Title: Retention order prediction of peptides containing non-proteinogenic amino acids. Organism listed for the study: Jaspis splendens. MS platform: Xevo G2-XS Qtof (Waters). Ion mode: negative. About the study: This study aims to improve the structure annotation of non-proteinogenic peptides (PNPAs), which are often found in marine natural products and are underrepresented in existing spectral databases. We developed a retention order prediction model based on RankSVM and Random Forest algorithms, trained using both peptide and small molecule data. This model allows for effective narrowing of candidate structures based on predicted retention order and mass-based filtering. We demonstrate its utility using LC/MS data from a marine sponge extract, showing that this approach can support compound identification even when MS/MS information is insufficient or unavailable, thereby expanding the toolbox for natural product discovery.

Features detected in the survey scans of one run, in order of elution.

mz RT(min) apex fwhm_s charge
213.876 12.85 2.8e2 2 -
190.930 12.85 5.4e2 1 -
301.876 12.85 3.4e2 1 -
136.899 12.85 2.8e2 1 -
307.858 12.86 2.7e2 1 -
158.930 12.86 3.5e2 1 -
117.926 12.86 3.0e2 2 -
186.933 12.86 3.3e2 1 -
257.856 12.86 6.0e2 1 -
158.936 12.87 3.1e2 3 -
159.950 12.87 6.1e2 1 -
349.867 12.87 5.9e2 1 -
316.866 12.87 4.7e2 1 -
100.938 12.87 3.7e2 1 -
462.800 12.87 2.8e2 1 -
189.944 12.87 3.4e2 3 -
190.927 12.88 4.1e2 1 -
391.876 12.88 3.7e2 2 -
462.806 12.88 4.6e2 1 -
117.936 12.88 2.8e2 3 -
189.940 12.88 2.7e2 2 -
349.879 12.88 2.7e2 1 -
259.871 12.88 4.5e2 3 -
186.936 12.88 3.7e2 1 -
305.861 12.88 3.2e2 1 -
233.934 12.89 5.3e2 1 -
113.940 12.89 3.6e2 2 -
316.875 12.89 5.3e2 1 -
185.950 12.89 4.6e2 1 -
462.796 12.89 3.6e2 1 -
144.928 12.89 3.6e2 1 -
102.934 12.89 3.5e2 1 -
270.864 12.89 2.7e2 1 -
462.807 12.89 3.5e2 1 -
362.868 12.89 2.8e2 1 -
113.944 12.89 2.7e2 3 -
146.947 12.89 3.0e2 1 -
233.929 12.89 3.0e2 0 -
349.872 12.90 6.1e2 2 -
362.881 12.90 5.4e2 1 -
